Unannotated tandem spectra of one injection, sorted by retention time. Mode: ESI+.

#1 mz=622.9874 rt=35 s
mz = [559.022,558.016,541.008,540.006,478.989,477.988,475.993,457.982,455.987,415.973,413.976,395.967,393.970,353.956,351.960,331.952,290.928,289.945,287.948];
h = [49,330,125,1000,53,422,248,69,228,138,132,59,232,61,93,104,42,64,59];

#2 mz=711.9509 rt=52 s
mz = [645.026,644.016,634.878,622.031,492.879,458.866,446.891,430.922,386.918,378.894,366.899,362.930,304.894,258.899,242.928,232.884,226.952,191.073,190.916,174.938,158.967,106.959];
h = [139,1000,60,75,115,92,117,72,72,116,72,103,172,84,221,62,443,72,77,75,258,72];

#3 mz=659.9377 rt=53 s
mz = [430.901,404.906,394.870,378.895,372.851,320.864,311.077,310.912,294.943,275.888,258.896,242.977,242.925,226.951,225.909,213.973,207.052,202.901,190.912,158.963,108.951,106.950];
h = [86,75,87,149,97,111,72,165,109,160,92,94,936,1000,72,79,72,92,274,272,77,244];

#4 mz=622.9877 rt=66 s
mz = [558.016,541.009,540.006,478.989,477.988,475.992,457.980,455.986,415.970,413.976,393.970,351.960,331.954,290.926,289.942,269.937];
h = [297,117,1000,47,368,247,80,211,137,138,232,74,135,45,81,44];

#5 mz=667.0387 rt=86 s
mz = [624.037,623.034,622.028,621.923,595.617,580.915,574.811,544.697,540.008,520.001,477.945,455.980,413.971,393.961,363.911,349.970,345.381,287.940,269.928,188.974,125.988];
h = [39,145,1000,19,16,18,17,16,121,15,15,18,21,16,13,14,19,13,17,17,16];

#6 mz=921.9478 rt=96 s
mz = [818.328,789.997,773.161,644.009,623.029,496.911,433.972,336.936];
h = [600,875,833,1000,641,591,558,717];

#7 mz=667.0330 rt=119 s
mz = [653.082,624.044,623.028,622.101,622.029,570.710,558.013,555.787,553.740,540.000,519.990,518.023,502.179,477.996,456.005,447.397,415.993,413.968,398.468,393.963,286.949,186.964];
h = [14,21,125,31,1000,14,31,15,23,128,20,15,22,36,15,14,30,19,18,22,15,16];

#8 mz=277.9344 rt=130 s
mz = [264.927,263.934,262.934,260.960,260.936,260.197,245.923,244.923,243.964,242.957,236.963,236.905,234.980,229.917,226.919,194.906,175.109,172.947,120.126];
h = [185,55,1000,74,64,62,83,564,82,61,101,86,58,73,164,59,78,56,61];

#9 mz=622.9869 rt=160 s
mz = [559.020,558.017,541.011,540.007,478.987,477.989,475.994,455.988,415.973,413.976,393.969,351.959,331.952,289.943];
h = [50,344,116,1000,58,364,203,194,120,122,191,63,104,64];

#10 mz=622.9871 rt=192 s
mz = [558.018,541.009,540.006,477.989,475.993,457.980,455.987,415.971,413.977,393.969,353.957,351.959,333.947,331.952,329.959,289.942];
h = [321,112,1000,389,179,50,182,129,118,200,42,79,49,111,42,58];

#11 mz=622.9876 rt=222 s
mz = [559.015,558.017,541.008,540.006,477.990,475.993,457.984,455.986,415.971,413.977,395.963,393.969,373.961,351.961,333.950,331.955,290.927,289.942,287.946];
h = [41,339,105,1000,385,237,56,201,140,119,44,206,44,69,42,108,54,76,56];

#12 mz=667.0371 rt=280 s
mz = [637.700,624.034,623.032,622.370,622.030,621.961,621.559,569.719,540.006,522.743,505.769,487.970,477.989,467.987,456.012,374.843,354.928,274.895];
h = [20,56,129,19,1000,28,19,22,103,20,16,15,41,20,19,17,25,20];

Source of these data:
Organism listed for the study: Colostethus panamansis
Instrument: maXis
Study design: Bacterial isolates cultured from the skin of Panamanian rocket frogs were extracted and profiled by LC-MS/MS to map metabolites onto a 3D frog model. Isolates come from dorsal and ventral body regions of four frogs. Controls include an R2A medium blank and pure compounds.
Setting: dorsal skin
Extract: ethyl acetate
Medium: R2A broth
Dataset: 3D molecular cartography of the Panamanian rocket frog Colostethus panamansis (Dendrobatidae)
